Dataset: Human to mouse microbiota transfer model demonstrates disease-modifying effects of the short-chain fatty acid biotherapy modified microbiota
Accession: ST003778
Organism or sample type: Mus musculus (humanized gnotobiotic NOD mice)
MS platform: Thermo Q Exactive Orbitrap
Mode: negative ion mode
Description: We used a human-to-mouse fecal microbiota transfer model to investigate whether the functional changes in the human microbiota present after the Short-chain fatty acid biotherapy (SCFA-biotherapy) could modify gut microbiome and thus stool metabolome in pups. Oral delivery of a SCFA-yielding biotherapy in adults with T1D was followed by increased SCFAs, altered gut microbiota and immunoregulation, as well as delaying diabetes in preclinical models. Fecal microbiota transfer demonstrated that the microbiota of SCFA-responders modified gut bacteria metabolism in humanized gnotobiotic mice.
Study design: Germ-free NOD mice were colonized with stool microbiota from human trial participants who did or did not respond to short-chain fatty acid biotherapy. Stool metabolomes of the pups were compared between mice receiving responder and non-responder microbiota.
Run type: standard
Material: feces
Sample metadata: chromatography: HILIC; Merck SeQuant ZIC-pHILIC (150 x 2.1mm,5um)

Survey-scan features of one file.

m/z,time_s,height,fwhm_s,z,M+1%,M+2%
382.813,1131,5.0e4,38,-,-,-
460.768,1131,4.6e4,34,-,-,-
680.650,1131,3.8e4,12,-,-,-
554.693,1131,3.6e4,14,-,-,-
115.004,1131,3.2e4,96,-,-,-
250.900,1131,3.2e4,18,-,-,-
96.948,1132,9.2e4,10,-,-,-
242.904,1132,5.8e4,62,-,-,-
210.908,1132,3.4e4,37,-,-,-
202.925,1132,3.3e4,25,-,-,-
102.056,1132,3.1e4,122,-,-,-
519.744,1132,2.9e4,9,-,-,-
226.886,1133,5.8e4,51,-,-,-
308.863,1133,4.6e4,36,-,-,-
367.815,1133,3.6e4,29,-,-,-
331.841,1133,3.6e4,16,-,-,-
372.827,1133,3.6e4,27,-,-,-
423.803,1133,3.5e4,56,-,-,-
329.854,1133,3.1e4,8,-,-,-
362.836,1135,5.3e4,18,-,-,-
359.832,1135,4.1e4,14,-,-,-
566.731,1135,3.1e4,12,-,-,-
160.930,1135,2.9e4,53,-,-,-
343.837,1136,3.8e4,39,-,-,-
413.805,1136,3.7e4,33,-,-,-
391.816,1136,3.2e4,19,-,-,-
290.894,1136,3.1e4,63,-,-,-
326.847,1137,5.7e4,30,-,-,-
464.796,1137,3.5e4,12,-,-,-
415.817,1137,3.4e4,24,-,-,-
508.770,1137,3.3e4,8,-,-,-
275.877,1137,3.1e4,32,-,-,-
363.832,1138,4.5e4,24,-,-,-
495.765,1138,2.9e4,9,-,-,-
280.873,1139,6.8e4,101,-,-,-
321.845,1139,3.5e4,49,-,-,-
494.766,1140,3.1e4,9,-,-,-
361.843,1140,2.9e4,17,-,-,-
274.881,1141,5.2e4,44,-,-,-
341.844,1141,4.8e4,63,-,-,-
497.777,1141,3.3e4,16,-,-,-
465.790,1141,3.1e4,30,-,-,-
94.987,1141,3.0e4,9,-,-,-
240.880,1142,7.7e4,69,-,-,-
271.872,1144,6.9e4,25,-,-,-
622.720,1144,3.1e4,8,-,-,-
374.827,1144,4.1e4,54,-,-,-
290.877,1144,3.1e4,21,-,-,-
678.705,1144,2.9e4,6,-,-,-
445.794,1145,3.3e4,18,-,-,-
508.773,1145,3.2e4,6,-,-,-
157.051,1145,2.9e4,109,-,-,-
395.822,1146,5.0e4,7,-,-,-
486.782,1146,4.4e4,49,-,-,-
348.855,1146,3.3e4,15,-,-,-
434.799,1148,3.7e4,25,-,-,-
672.698,1148,2.9e4,9,-,-,-
476.786,1149,3.2e4,15,-,-,-
295.874,1149,3.0e4,17,-,-,-
387.835,1150,5.6e4,78,-,-,-
315.870,1150,3.4e4,29,-,-,-
167.932,1150,3.2e4,80,-,-,-
433.827,1150,3.0e4,9,-,-,-
386.838,1151,5.8e4,27,-,-,-
322.889,1151,2.9e4,107,-,-,-
337.861,1152,4.1e4,37,-,-,-
370.866,1154,7.8e4,76,-,-,-
424.800,1154,6.7e4,173,-,-,-
436.836,1155,6.4e4,61,-,-,-
329.875,1155,5.9e4,23,-,-,-
473.805,1158,3.6e4,34,-,-,-
101.981,1158,3.0e4,95,-,-,-
332.844,1158,2.8e4,14,-,-,-
94.974,1159,3.1e4,31,-,-,-
491.790,1160,3.4e4,17,-,-,-
455.794,1160,3.0e4,25,-,-,-
100.978,1160,3.0e4,26,-,-,-
312.916,1161,6.7e4,90,-,-,-
420.821,1161,4.5e4,62,-,-,-
741.499,1161,3.1e4,73,-,-,-
524.788,1162,3.6e4,16,-,-,-
449.803,1162,3.2e4,8,-,-,-
276.893,1163,7.1e4,78,-,-,-
314.858,1163,5.3e4,60,-,-,-
232.925,1163,3.4e4,89,-,-,-
580.741,1163,3.1e4,5,-,-,-
404.843,1163,2.9e4,10,-,-,-
379.849,1164,7.6e4,78,-,-,-
398.829,1164,4.8e4,64,-,-,-
556.780,1164,3.8e4,11,-,-,-
562.756,1164,3.6e4,24,-,-,-
361.844,1164,3.0e4,20,-,-,-
359.852,1165,9.7e4,111,-,-,-
508.775,1165,3.7e4,16,-,-,-
578.769,1165,3.2e4,13,-,-,-
561.757,1165,3.1e4,18,-,-,-
291.895,1166,9.3e4,85,-,-,-
310.878,1166,7.8e4,96,-,-,-
367.838,1166,6.5e4,32,-,-,-
472.805,1166,5.6e4,63,-,-,-
385.824,1166,3.8e4,31,-,-,-
416.842,1166,3.8e4,82,-,-,-
593.747,1166,3.7e4,16,-,-,-
262.888,1166,3.4e4,38,-,-,-
548.751,1166,3.2e4,38,-,-,-
218.889,1166,3.2e4,5,-,-,-
286.893,1166,3.1e4,20,-,-,-
180.926,1166,3.1e4,34,-,-,-
616.739,1166,3.0e4,12,-,-,-
334.896,1167,1.2e5,101,-,-,-
154.947,1167,8.1e4,160,-,-,-
446.792,1167,6.6e4,97,-,-,-
540.764,1167,4.1e4,68,-,-,-
713.472,1167,3.6e4,72,-,-,-
590.737,1167,2.9e4,9,-,-,-
656.723,1167,2.8e4,4,-,-,-
372.860,1167,2.8e4,10,-,-,-
489.303,1168,1.1e5,77,-,-,-
326.867,1168,1.0e5,105,-,-,-
531.255,1168,4.1e4,67,-,-,-
296.873,1168,3.4e4,33,-,-,-
168.050,1168,3.0e4,9,-,-,-
352.864,1169,4.5e4,60,-,-,-
94.986,1169,4.3e4,25,-,-,-
173.957,1170,5.8e4,53,-,-,-
344.877,1170,5.3e4,16,-,-,-
311.892,1170,5.1e4,27,-,-,-
440.817,1170,4.7e4,112,-,-,-
281.872,1170,3.9e4,56,-,-,-
535.289,1170,3.9e4,51,-,-,-
586.755,1170,3.7e4,9,-,-,-
646.727,1170,3.4e4,11,-,-,-
357.842,1170,3.1e4,33,-,-,-
334.855,1171,5.2e4,51,-,-,-
522.777,1171,3.8e4,17,-,-,-
312.860,1171,3.1e4,7,-,-,-
520.769,1171,4.0e4,81,-,-,-
516.330,1171,3.1e4,47,-,-,-
343.859,1172,3.2e4,84,-,-,-
307.869,1173,5.1e4,44,-,-,-
503.796,1173,3.5e4,9,-,-,-
535.787,1174,4.1e4,24,-,-,-
525.787,1174,3.5e4,16,-,-,-
290.877,1174,3.2e4,22,-,-,-
94.992,1174,3.0e4,27,-,-,-
142.051,1174,2.9e4,152,-,-,-
412.833,1175,4.4e4,31,-,-,-
497.778,1175,3.7e4,33,-,-,-
465.816,1175,3.4e4,15,-,-,-
434.799,1175,3.3e4,10,-,-,-
294.904,1176,1.2e5,112,-,-,-
530.766,1176,5.6e4,39,-,-,-
490.791,1176,5.0e4,19,-,-,-
365.843,1176,4.4e4,32,-,-,-
432.830,1176,3.9e4,39,-,-,-
448.806,1176,3.6e4,53,-,-,-
543.771,1176,3.5e4,65,-,-,-
400.868,1177,8.4e4,86,-,-,-
268.924,1177,3.6e4,98,-,-,-
490.306,1177,2.9e4,49,-,-,-
565.763,1178,3.6e4,35,-,-,-
100.973,1178,3.4e4,9,-,-,-
94.969,1178,3.0e4,12,-,-,-
134.973,1178,2.9e4,58,-,-,-
351.865,1179,4.1e4,81,-,-,-
223.910,1179,3.7e4,85,-,-,-
523.778,1179,3.0e4,78,-,-,-
239.140,1179,2.9e4,85,-,-,-
309.879,1180,7.1e4,72,-,-,-
321.846,1180,3.2e4,11,-,-,-
658.721,1181,3.0e4,12,-,-,-
553.769,1181,2.9e4,24,-,-,-
422.834,1182,5.2e4,86,-,-,-
337.862,1182,5.1e4,22,-,-,-
258.909,1182,4.5e4,94,-,-,-
554.767,1182,3.6e4,14,-,-,-
584.748,1182,3.2e4,11,-,-,-
204.932,1182,2.9e4,19,-,-,-
515.328,1183,1.2e5,84,-,-,-
201.004,1183,9.8e4,11,-,-,-
536.784,1183,5.6e4,103,-,-,-
421.834,1183,4.4e4,9,-,-,-
273.884,1184,1.2e5,155,-,-,-
380.847,1184,5.6e4,198,-,-,-
317.866,1184,4.4e4,88,-,-,-
306.870,1185,1.3e5,142,-,-,-
330.871,1185,1.2e5,236,-,-,-
434.844,1185,1.1e5,113,-,-,-
220.902,1185,7.5e4,188,-,-,-
600.762,1185,3.9e4,8,-,-,-
464.820,1185,3.3e4,26,-,-,-
113.024,1185,3.2e4,13,-,-,-
342.864,1185,2.9e4,25,-,-,-
410.824,1186,1.0e5,113,-,-,-
417.812,1186,4.1e4,74,-,-,-
470.809,1186,3.2e4,40,-,-,-
678.716,1186,2.9e4,6,-,-,-
500.817,1187,6.2e4,101,-,-,-
312.860,1187,3.3e4,27,-,-,-
586.755,1188,3.3e4,11,-,-,-
580.740,1188,3.0e4,9,-,-,-
289.903,1189,3.6e4,14,-,-,-
499.777,1189,3.0e4,14,-,-,-
370.845,1189,2.9e4,23,-,-,-
430.818,1190,1.2e5,192,-,-,-
437.809,1190,5.2e4,167,-,-,-
532.775,1190,3.9e4,58,-,-,-
564.764,1190,3.5e4,48,-,-,-
250.921,1190,3.3e4,41,-,-,-
390.843,1191,3.3e4,13,-,-,-
272.922,1192,4.9e4,128,-,-,-
361.865,1193,9.1e4,89,-,-,-
544.772,1193,4.1e4,16,-,-,-
363.834,1193,3.5e4,34,-,-,-
634.724,1193,2.9e4,10,-,-,-
429.823,1193,7.6e4,41,-,-,-
238.914,1193,7.1e4,96,-,-,-
96.962,1193,3.2e4,7,-,-,-
462.808,1194,4.4e4,94,-,-,-
341.845,1194,4.0e4,41,-,-,-
246.930,1195,1.1e5,306,-,-,-
504.794,1195,4.3e4,85,-,-,-
586.751,1195,2.9e4,21,-,-,-
409.825,1196,7.7e4,96,-,-,-
100.973,1196,3.4e4,13,-,-,-
260.880,1197,3.7e4,15,-,-,-
487.782,1197,3.4e4,78,-,-,-
582.749,1197,3.4e4,20,-,-,-
372.859,1197,3.3e4,25,-,-,-
475.816,1197,3.0e4,7,-,-,-
384.827,1198,3.8e4,77,-,-,-
449.803,1198,3.6e4,23,-,-,-
624.735,1198,3.3e4,17,-,-,-
592.742,1198,3.2e4,13,-,-,-
535.785,1198,3.2e4,15,-,-,-
323.858,1199,8.4e4,158,-,-,-
169.014,1199,3.3e4,95,-,-,-
654.716,1199,3.1e4,17,-,-,-
503.796,1199,3.0e4,20,-,-,-
521.779,1199,3.0e4,28,-,-,-
212.914,1199,2.9e4,16,-,-,-
333.881,1200,5.1e4,12,-,-,-
299.882,1201,4.4e4,63,-,-,-
636.731,1201,3.9e4,44,-,-,-
129.019,1202,3.0e4,112,-,-,-
94.974,1202,2.9e4,9,-,-,-
90.965,1202,2.9e4,13,-,-,-
482.803,1203,4.5e4,105,-,-,-
515.791,1203,3.5e4,58,-,-,-
435.797,1203,3.3e4,16,-,-,-
612.729,1204,4.1e4,43,-,-,-
668.715,1204,3.1e4,12,-,-,-
656.724,1204,3.1e4,23,-,-,-
616.741,1204,3.0e4,9,-,-,-
100.993,1204,2.9e4,14,-,-,-
306.898,1205,1.0e5,270,-,-,-
433.828,1205,4.4e4,113,-,-,-
100.973,1205,3.9e4,10,-,-,-
646.725,1205,2.9e4,10,-,-,-
284.896,1205,2.9e4,6,-,-,-
403.850,1206,4.8e4,72,-,-,-
585.757,1206,2.8e4,11,-,-,-
615.737,1207,3.0e4,17,-,-,-
583.750,1207,3.0e4,13,-,-,-
316.869,1208,6.4e4,111,-,-,-
452.811,1208,4.9e4,142,-,-,-
307.869,1208,3.2e4,15,-,-,-
678.714,1209,3.5e4,12,-,-,-
352.894,1209,3.4e4,144,-,-,-
414.847,1210,4.7e4,71,-,-,-
654.715,1210,3.1e4,14,-,-,-
471.808,1211,4.7e4,60,-,-,-
318.879,1212,5.1e4,72,-,-,-
448.804,1212,4.2e4,29,-,-,-
456.832,1212,3.7e4,22,-,-,-
710.705,1212,3.0e4,18,-,-,-
157.947,1212,3.0e4,20,-,-,-
341.869,1213,1.3e5,110,-,-,-
349.855,1213,7.1e4,42,-,-,-
369.851,1213,5.9e4,105,-,-,-
331.846,1213,5.0e4,73,-,-,-
618.749,1214,3.5e4,17,-,-,-
657.722,1214,3.2e4,16,-,-,-
493.798,1214,3.1e4,21,-,-,-
632.721,1214,3.0e4,5,-,-,-
219.015,1215,8.0e4,22,-,-,-
300.894,1215,6.6e4,73,-,-,-
398.829,1215,5.2e4,115,-,-,-
401.838,1215,4.9e4,75,-,-,-
741.500,1215,3.0e4,19,-,-,-
456.791,1216,3.5e4,27,-,-,-
537.754,1216,3.1e4,11,-,-,-
547.780,1217,3.0e4,12,-,-,-
411.839,1218,7.4e4,77,-,-,-
583.748,1218,4.1e4,7,-,-,-
516.791,1218,4.1e4,37,-,-,-
402.838,1218,3.9e4,87,-,-,-
540.763,1218,3.5e4,13,-,-,-
561.756,1218,3.4e4,10,-,-,-
290.894,1218,3.2e4,19,-,-,-
356.843,1218,9.7e4,168,-,-,-
314.880,1218,4.0e4,37,-,-,-
182.923,1218,3.5e4,148,-,-,-
678.712,1218,3.2e4,16,-,-,-
282.884,1218,3.1e4,17,-,-,-
257.895,1218,2.9e4,18,-,-,-
494.799,1219,8.5e4,163,-,-,-
368.872,1219,5.3e4,44,-,-,-
468.796,1219,3.3e4,17,-,-,-
486.810,1220,3.5e4,114,-,-,-
556.779,1220,3.3e4,19,-,-,-
686.700,1220,3.2e4,12,-,-,-
439.816,1220,2.9e4,26,-,-,-
564.765,1221,4.0e4,24,-,-,-
464.820,1221,3.0e4,13,-,-,-
512.782,1222,5.3e4,113,-,-,-
544.769,1222,4.1e4,20,-,-,-
417.813,1222,3.8e4,9,-,-,-
625.734,1223,3.7e4,24,-,-,-
605.741,1223,3.0e4,15,-,-,-
372.859,1223,2.9e4,11,-,-,-
352.863,1224,3.4e4,40,-,-,-
524.786,1224,3.4e4,29,-,-,-
580.737,1224,3.3e4,8,-,-,-
486.782,1224,3.0e4,19,-,-,-
449.802,1225,4.0e4,30,-,-,-
557.775,1225,3.1e4,13,-,-,-
718.693,1226,3.3e4,36,-,-,-
286.923,1226,3.2e4,197,-,-,-
583.749,1226,3.2e4,11,-,-,-
389.845,1226,3.1e4,18,-,-,-
368.852,1227,6.5e4,22,-,-,-
501.785,1227,4.0e4,112,-,-,-
278.882,1228,5.0e4,234,-,-,-
586.754,1228,3.9e4,36,-,-,-
525.787,1228,3.6e4,45,-,-,-
454.823,1228,3.6e4,17,-,-,-
412.832,1228,3.6e4,16,-,-,-
420.820,1228,3.6e4,12,-,-,-
656.723,1228,3.4e4,11,-,-,-
622.725,1228,3.1e4,10,-,-,-
616.738,1228,3.1e4,18,-,-,-
115.004,1228,3.1e4,110,-,-,-
253.888,1229,1.1e5,174,-,-,-
317.882,1229,4.5e4,82,-,-,-
604.740,1229,4.0e4,68,-,-,-
403.808,1229,3.2e4,23,-,-,-
353.877,1230,4.5e4,81,-,-,-
346.846,1231,1.1e5,236,-,-,-
453.825,1231,4.9e4,104,-,-,-
300.853,1231,3.7e4,36,-,-,-
90.974,1232,4.2e4,6,-,-,-
592.743,1232,3.2e4,20,-,-,-
435.797,1232,3.1e4,18,-,-,-
518.771,1232,3.0e4,11,-,-,-
585.757,1232,3.0e4,9,-,-,-
473.805,1232,2.9e4,18,-,-,-
611.729,1232,2.9e4,21,-,-,-
448.803,1233,3.7e4,37,-,-,-
271.872,1233,3.1e4,41,-,-,-
284.896,1233,2.9e4,9,-,-,-
414.804,1234,2.9e4,16,-,-,-
543.770,1234,2.8e4,17,-,-,-
358.829,1235,6.3e4,124,-,-,-
636.732,1235,3.3e4,11,-,-,-
561.757,1235,3.3e4,26,-,-,-
415.817,1235,3.1e4,9,-,-,-
383.854,1236,4.6e4,65,-,-,-
674.708,1236,4.2e4,9,-,-,-
624.735,1236,3.6e4,14,-,-,-
610.725,1236,3.4e4,8,-,-,-
626.734,1236,3.0e4,6,-,-,-
467.788,1236,2.9e4,4,-,-,-
529.768,1237,4.5e4,30,-,-,-
470.796,1237,3.4e4,15,-,-,-
274.856,1237,2.9e4,9,-,-,-
519.771,1238,4.0e4,65,-,-,-
559.747,1238,2.9e4,11,-,-,-
510.773,1239,5.2e4,28,-,-,-
358.856,1240,1.3e5,187,-,-,-
247.912,1240,1.2e5,164,-,-,-
483.801,1240,5.3e4,41,-,-,-
263.887,1240,4.9e4,168,-,-,-
490.790,1240,3.8e4,69,-,-,-
296.872,1240,3.3e4,8,-,-,-
564.765,1240,3.2e4,25,-,-,-
267.908,1240,2.9e4,13,-,-,-
350.869,1241,1.0e5,144,-,-,-
376.839,1241,9.9e4,103,-,-,-
522.778,1241,4.8e4,55,-,-,-
384.826,1241,3.9e4,33,-,-,-
477.784,1241,3.9e4,86,-,-,-
391.842,1242,8.7e4,66,-,-,-
250.880,1242,7.0e4,71,-,-,-
554.767,1242,4.1e4,74,-,-,-
390.843,1242,3.1e4,13,-,-,-
289.902,1242,3.0e4,41,-,-,-
514.792,1243,4.6e4,33,-,-,-
602.735,1243,3.2e4,5,-,-,-
556.779,1243,3.0e4,9,-,-,-
